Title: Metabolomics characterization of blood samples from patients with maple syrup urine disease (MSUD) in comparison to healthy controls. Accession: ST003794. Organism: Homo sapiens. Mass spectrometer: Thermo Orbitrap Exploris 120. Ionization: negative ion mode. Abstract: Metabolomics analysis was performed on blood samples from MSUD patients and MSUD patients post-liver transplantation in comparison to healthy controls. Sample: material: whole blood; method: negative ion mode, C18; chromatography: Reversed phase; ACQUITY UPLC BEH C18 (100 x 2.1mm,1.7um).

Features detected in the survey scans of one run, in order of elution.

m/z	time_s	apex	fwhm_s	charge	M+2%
158.9046	442	1.1e6	3	-	-
310.7702	442	1.1e6	5	-	-
135.8832	442	1.1e6	5	-	-
358.8011	442	1.0e6	4	-	-
136.8799	442	1.0e6	5	-	-
343.7876	442	9.9e5	5	-	-
488.6137	442	9.0e5	3	-	-
268.7618	443	3.8e6	4	1	-
325.7902	443	3.6e6	5	-	-
282.7705	443	3.5e6	4	-	-
398.6851	443	3.4e6	4	1	76
336.7950	443	3.4e6	6	-	-
130.8606	443	2.8e6	4	-	-
334.7549	443	2.7e6	3	-	-
226.7457	443	2.5e6	3	-	-
295.7805	443	2.5e6	4	-	-
435.7127	443	2.3e6	4	-	-
402.7226	443	2.1e6	4	1	-
420.6889	443	2.1e6	3	-	-
335.8189	443	2.0e6	5	-	-
378.6903	443	2.0e6	4	-	-
416.7459	443	1.9e6	5	-	-
356.8036	443	1.9e6	4	-	-
386.7219	443	1.9e6	5	-	-
326.7910	443	1.8e6	5	-	-
272.7564	443	1.8e6	4	-	-
397.6889	443	1.8e6	3	-	-
398.7480	443	1.3e6	5	-	-
512.6654	443	1.2e6	2	-	-
293.7833	443	1.2e6	3	-	-
236.7704	443	1.1e6	4	-	-
415.7494	443	9.9e5	4	-	-
218.8715	443	9.3e5	6	-	-
241.8327	443	8.0e5	3	-	-
414.6544	443	3.7e6	3	-	-
423.6866	443	3.5e6	3	-	-
427.6807	443	3.3e6	3	-	-
157.8712	443	2.4e6	5	-	-
341.7900	443	2.3e6	6	-	-
490.6107	443	2.1e6	2	-	-
430.7175	443	2.1e6	4	-	-
395.6918	443	1.8e6	4	-	-
500.6395	443	1.7e6	4	-	-
415.6552	443	1.7e6	2	-	-
380.6876	443	1.7e6	5	-	-
423.7070	443	1.6e6	3	-	-
466.6594	443	1.6e6	4	-	-
493.6085	443	1.5e6	3	-	-
308.7731	443	1.4e6	5	-	-
449.7050	443	1.2e6	2	-	-
406.6904	443	1.2e6	2	-	-
338.8168	443	1.2e6	5	-	-
246.8731	443	1.0e6	4	-	-
206.7886	443	7.8e5	6	-	-
394.6909	444	3.4e6	4	-	-
294.7964	444	3.1e6	6	-	-
284.7677	444	3.1e6	5	-	-
182.9736	444	2.9e6	5	-	-
130.9153	444	2.8e6	4	-	-
492.6083	444	2.6e6	4	-	-
412.6571	444	2.6e6	3	-	-
451.7018	444	2.5e6	4	-	-
433.7154	444	2.3e6	4	-	-
418.6488	444	2.3e6	3	-	-
286.7650	444	2.3e6	5	-	-
204.8484	444	2.2e6	5	-	-
418.7435	444	2.0e6	4	-	-
298.7444	444	1.8e6	5	-	-
390.7163	444	1.7e6	5	-	-
472.6447	444	1.7e6	4	-	-
453.6991	444	1.4e6	3	-	-
411.7120	444	1.4e6	3	-	-
303.0949	444	1.3e6	6	-	-
404.6930	444	1.3e6	5	-	-
402.6801	444	1.2e6	2	-	-
421.6897	444	1.1e6	3	-	-
267.8515	444	8.6e5	3	-	-
425.6841	444	3.7e6	4	-	-
309.8011	444	3.1e6	5	-	-
416.6513	444	3.1e6	4	-	-
337.8163	444	2.9e6	6	-	-
290.8021	444	1.9e6	6	-	-
502.6368	444	1.8e6	4	-	-
474.6416	444	1.8e6	3	-	-
226.8733	444	1.7e6	4	-	-
186.9310	444	1.7e6	2	-	-
359.7768	444	1.3e6	5	-	-
394.6638	444	9.0e5	3	-	-
344.7836	444	7.9e5	3	-	-
94.9300	445	3.6e6	11	-	-
440.7460	445	3.5e6	5	1	-
342.7863	445	2.9e6	5	-	-
166.9398	445	2.8e6	6	-	-
315.7922	445	2.6e6	5	-	-
157.9452	445	2.0e6	5	-	-
156.9075	445	1.3e6	6	-	-
296.9102	445	3.6e6	3	-	-
318.8290	445	3.1e6	2	-	-
351.8190	445	3.0e6	2	-	-
347.8246	445	2.8e6	2	-	-
451.7760	445	2.4e6	1	-	-
458.7640	445	1.5e6	3	-	-
319.8295	445	1.3e6	2	-	-
324.8206	445	1.3e6	4	-	-
179.9913	445	8.7e5	3	-	-
373.8425	445	8.2e5	6	-	-
461.8050	445	3.3e6	2	-	-
114.9193	445	2.8e6	18	-	-
566.7523	445	2.6e6	3	-	-
579.7796	445	2.6e6	3	-	-
330.8549	445	2.6e6	5	1	-
574.7841	445	2.5e6	3	-	-
328.8577	445	2.4e6	5	-	-
137.9441	445	2.1e6	6	-	-
567.7537	445	1.9e6	1	-	-
385.8689	445	1.8e6	4	-	-
487.8224	445	1.0e6	5	-	-
674.6993	445	9.4e5	3	-	-
339.8871	445	8.5e5	2	-	-
684.7300	445	7.9e5	2	-	-
572.7451	445	7.1e5	3	-	-
690.7620	445	6.0e5	3	-	-
587.8113	446	3.7e6	3	-	-
578.7788	446	3.5e6	4	-	-
577.7820	446	2.7e6	3	-	-
580.7767	446	2.4e6	4	1	-
476.8248	446	2.1e6	4	-	-
362.8440	446	1.9e6	4	-	-
338.8864	446	1.6e6	3	-	-
135.0059	446	1.5e6	3	-	-
106.9561	446	1.4e6	5	-	-
477.8259	446	1.2e6	3	-	-
394.9013	446	1.0e6	4	-	-
497.8514	446	9.8e5	3	-	-
137.0031	446	9.1e5	3	-	-
99.9248	446	8.9e5	2	-	-
139.9413	446	8.9e5	4	-	-
559.8163	446	8.6e5	2	-	-
569.8454	446	7.8e5	2	-	-
692.7606	446	7.6e5	3	-	-
341.8847	446	7.3e5	3	-	-
328.8312	446	6.9e5	5	-	-
556.8183	446	6.8e5	2	-	-
276.9536	446	6.3e5	2	-	-
588.8078	446	3.8e6	3	-	-
283.9146	446	3.6e6	4	-	-
491.8913	446	3.6e6	2	-	-
380.9042	446	3.5e6	2	-	-
104.9588	446	3.4e6	5	-	-
584.8128	446	3.3e6	3	1	-
596.8390	446	2.9e6	2	-	-
500.9189	446	2.9e6	2	-	-
589.8087	446	2.7e6	2	-	-
464.8926	446	2.7e6	2	1	-
493.8886	446	2.6e6	2	-	-
173.0299	446	2.6e6	3	-	-
594.8416	446	2.3e6	2	-	-
598.8372	446	2.2e6	2	-	-
597.8404	446	2.1e6	2	-	-
393.9002	446	2.1e6	3	-	-
494.8856	446	2.0e6	2	-	-
590.8053	446	2.0e6	3	1	-
502.9171	446	1.9e6	2	-	-
164.9983	446	1.8e6	4	-	-
456.8612	446	1.7e6	2	-	-
226.9656	446	1.6e6	3	-	-
578.8737	446	1.6e6	2	-	-
455.8648	446	1.6e6	3	-	-
576.8752	446	1.3e6	2	-	-
330.9173	446	1.3e6	3	-	-
453.8678	446	1.2e6	3	-	-
702.7902	446	1.1e6	2	-	-
570.8430	446	1.0e6	2	-	-
486.8544	446	9.7e5	2	-	-
577.8761	446	9.6e5	2	-	-
238.9295	446	6.9e5	2	-	-
150.9119	446	6.3e5	3	-	-
342.8805	446	6.3e5	3	-	-
560.8137	446	6.1e5	2	-	-
396.8984	446	5.5e5	3	-	-
540.8192	446	5.4e5	4	-	-
114.9877	447	3.3e6	3	-	-
454.8638	447	2.8e6	3	-	-
462.8955	447	2.8e6	3	-	-
452.8666	447	2.4e6	3	-	-
251.9252	447	1.8e6	4	-	-
595.8427	447	1.7e6	2	-	-
340.8834	447	1.6e6	4	-	-
463.8961	447	1.6e6	3	-	-
155.9781	447	1.3e6	4	-	-
322.8858	447	1.3e6	4	-	-
568.8445	447	1.1e6	3	-	-
102.9877	447	9.9e5	2	-	-
254.9711	447	9.7e5	4	-	-
145.0348	447	9.4e5	3	-	-
332.9147	447	9.2e5	2	-	-
403.9291	447	8.6e5	2	-	-
613.8295	447	6.4e5	3	-	-
94.9560	447	5.2e5	3	-	-
216.9368	447	3.1e6	9	-	-
246.8723	447	1.7e6	4	-	-
383.8715	447	1.4e6	5	-	-
253.9223	447	1.1e6	5	-	-
320.8884	447	1.0e6	4	-	-
92.9589	447	1.0e6	5	-	-
151.9497	447	9.9e5	4	-	-
278.8194	447	8.4e5	4	-	-
128.9586	447	8.0e5	5	-	-
150.9801	447	5.9e5	3	-	-
567.8472	447	4.9e5	2	-	-
398.8421	447	4.7e5	2	-	-
266.7941	448	1.5e6	3	-	-
167.8338	448	9.8e5	4	-	-
436.8655	448	8.0e5	3	-	-
193.8536	448	7.7e5	3	-	-
276.8225	448	7.1e5	4	-	-
434.8057	448	6.6e5	4	-	-
329.8585	448	6.5e5	4	-	-
269.9000	448	5.1e5	10	-	-
165.8364	448	2.6e6	5	-	-
268.7909	448	2.2e6	4	-	-
189.8613	448	2.0e6	3	-	-
191.8575	448	1.6e6	3	-	-
270.7876	448	1.6e6	4	-	-
448.7356	448	7.7e5	4	-	-
314.8541	448	6.7e5	7	-	-
124.8936	448	5.6e5	6	-	-
308.8002	449	2.7e6	5	1	-
442.7433	449	2.6e6	5	-	-
314.7916	449	2.0e6	6	-	-
311.7981	449	1.9e6	6	-	-
218.9340	449	1.4e6	12	-	-
312.8569	449	1.3e6	8	-	-
270.8759	449	8.7e5	2	-	-
118.9297	449	8.6e5	6	-	-
176.8253	449	7.6e5	5	-	-
258.7618	449	7.5e5	6	-	-
339.8132	449	7.0e5	5	-	-
272.7843	449	6.9e5	4	-	-
372.8299	449	6.2e5	5	-	-
256.7644	449	6.0e5	3	-	-
345.8478	449	5.2e5	3	-	-
335.8191	449	4.9e5	6	-	-
444.7405	449	2.6e6	4	-	-
302.8281	449	2.0e6	8	-	-
240.8322	449	1.8e6	7	-	-
328.7632	449	1.2e6	7	-	-
341.7899	449	8.3e5	5	-	-
206.8454	449	7.9e5	6	-	-
140.8874	449	7.6e5	12	-	-
316.7888	449	6.9e5	5	-	-
222.8819	449	6.8e5	9	-	-
424.6833	449	6.6e5	5	-	-
224.8792	449	6.1e5	10	-	-
148.9165	449	6.0e5	7	-	-
242.8043	449	6.0e5	5	-	-
339.7930	449	5.9e5	4	-	-
481.7889	449	5.9e5	3	-	-
318.8022	449	5.7e5	6	-	-
329.7846	449	5.4e5	10	-	-
331.7615	449	5.4e5	7	-	-
560.7196	449	4.9e5	2	-	-
132.9137	449	4.0e5	7	-	-
412.7249	449	3.9e5	4	-	-
298.7713	450	2.1e6	5	-	-
323.7296	450	1.3e6	7	-	-
258.8499	450	9.5e5	9	-	-
388.7191	450	8.2e5	7	-	-
268.8788	450	8.1e5	9	-	-
362.8013	450	6.9e5	4	-	-
386.7219	450	6.9e5	7	-	-
441.7469	450	6.7e5	2	-	-
326.7232	450	6.7e5	8	-	-
406.7170	450	6.5e5	5	-	-
326.7661	450	5.8e5	6	-	-
366.7955	450	5.7e5	9	-	-
208.8425	450	4.3e5	6	-	-
100.9326	450	3.8e5	3	-	-
223.8153	450	2.5e6	8	-	-
301.7692	450	1.5e6	7	-	-
286.8816	450	1.1e6	10	-	-
306.7600	450	1.0e6	6	-	-
290.8022	450	9.9e5	6	-	-
138.9512	450	9.6e5	13	-	-
398.7478	450	8.7e5	4	-	-
408.7142	450	8.4e5	4	-	-
299.7721	450	8.1e5	7	-	-
364.7983	450	8.1e5	7	-	-
260.7587	450	7.8e5	6	-	-
310.7707	450	7.3e5	8	-	-
404.7199	450	7.3e5	3	-	-
332.7579	450	7.0e5	5	-	-
140.9491	450	6.7e5	10	-	-
157.9142	450	6.0e5	4	-	-
157.8708	450	5.9e5	9	-	-
315.7921	450	5.9e5	7	-	-
329.7640	450	5.9e5	3	-	-
426.6805	450	5.9e5	6	-	-
208.7859	450	5.6e5	8	-	-
432.7143	450	5.1e5	3	-	-
274.8335	450	4.9e5	3	-	-
396.6877	450	4.8e5	5	-	-
402.6965	450	3.4e5	4	-	-
406.6912	450	3.2e5	5	-	-
292.7993	451	2.2e6	9	-	-
319.7353	451	1.9e6	7	-	-
156.8947	451	1.7e6	10	-	-
330.7604	451	1.4e6	6	-	-
317.7381	451	9.6e5	5	-	-
204.7910	451	8.3e5	4	-	-
337.8163	451	7.9e5	4	-	-
345.7534	451	7.8e5	6	-	-
374.8272	451	7.4e5	4	-	-
327.7873	451	7.0e5	8	-	-
155.8741	451	6.6e5	6	-	-
414.6540	451	5.6e5	3	-	-
422.6860	451	5.1e5	4	-	-
291.8033	451	4.5e5	5	-	-
159.9749	451	4.1e5	8	-	-
135.8832	451	3.3e5	4	-	-
290.8759	451	3.3e5	5	-	-
186.9240	451	2.9e6	11	-	-
316.7372	451	2.0e6	6	-	-
284.7676	451	1.5e6	9	-	-
294.7963	451	1.4e6	9	-	-
265.8542	451	1.2e6	7	-	-
288.8788	451	1.1e6	9	-	-
260.8470	451	1.1e6	8	-	-
206.7886	451	1.1e6	10	-	-
347.7505	451	1.0e6	6	-	-
298.7446	451	1.0e6	6	-	-
308.7732	451	1.0e6	5	-	-
162.8779	451	9.1e5	15	-	-
305.7635	451	8.6e5	6	-	-
378.6901	451	8.1e5	8	-	-
376.6929	451	8.0e5	8	-	-
325.7267	451	6.3e5	7	-	-
182.8831	451	5.6e5	12	-	-
254.8390	451	5.5e5	11	-	-
262.8442	451	5.4e5	8	-	-
354.7696	451	5.3e5	8	-	-
414.7224	451	5.2e5	5	-	-
425.6842	451	4.9e5	2	-	-
207.9086	451	4.4e5	8	-	-
296.7471	451	4.0e5	6	-	-
272.8091	451	3.5e5	9	-	-
154.8976	452	2.2e6	15	-	-
253.8279	452	1.6e6	9	-	-
249.8337	452	1.4e6	10	-	-
248.8210	452	9.0e5	8	-	-
380.6874	452	8.4e5	6	-	-
280.7733	452	7.8e5	8	-	-
296.7935	452	7.8e5	8	-	-
302.7389	452	6.2e5	6	-	-
303.0978	452	3.9e5	6	-	-
110.8979	452	2.1e6	21	-	-
132.8669	452	2.0e6	14	-	-
324.7258	452	1.6e6	8	-	-
250.8182	452	1.5e6	8	-	-
286.7647	452	1.0e6	9	-	-
307.9400	452	8.2e5	10	-	-
148.8629	452	4.7e5	9	-	-
240.7893	453	7.4e5	9	-	-
300.7419	453	7.4e5	7	-	-
160.8335	453	5.6e5	8	-	-
343.7564	453	4.7e5	4	-	-
108.9009	453	3.0e6	12	-	-
282.7704	453	1.7e6	8	-	-
146.8659	453	1.6e6	13	-	-
135.8938	453	1.0e6	14	-	-
252.8153	453	8.0e5	9	-	-
132.8993	453	4.6e5	9	-	-
480.8614	453	3.8e5	13	-	-
251.8308	454	2.1e6	11	-	-
176.8359	454	1.6e6	10	-	-
178.8826	454	8.2e5	6	-	-
175.8391	454	7.2e5	11	-	-
136.8621	454	7.0e5	10	-	-
152.8830	454	5.2e5	20	-	-
212.8530	454	4.9e5	6	-	-
137.8910	454	4.4e5	2	-	-
177.9656	454	3.0e5	3	-	-
312.7675	454	3.0e5	3	-	-
210.9494	454	3.3e6	13	-	-
144.8688	454	1.4e6	11	-	-
156.8650	454	1.4e6	12	-	-
242.7864	454	5.8e5	7	-	-
186.9145	454	4.1e5	10	-	-
295.7972	454	4.1e5	7	-	-
158.8621	454	2.9e5	8	-	-
169.8332	455	8.3e5	16	-	-
196.8790	455	7.0e5	12	-	-
166.8566	455	5.0e5	5	-	-
306.7763	455	4.6e5	6	-	-
331.7818	455	4.1e5	6	-	-
301.8320	455	3.5e5	6	-	-
211.9462	455	3.8e6	13	-	-
151.8733	455	9.6e5	11	-	-
283.7713	455	5.1e5	6	-	-
336.7095	455	4.4e5	5	-	-
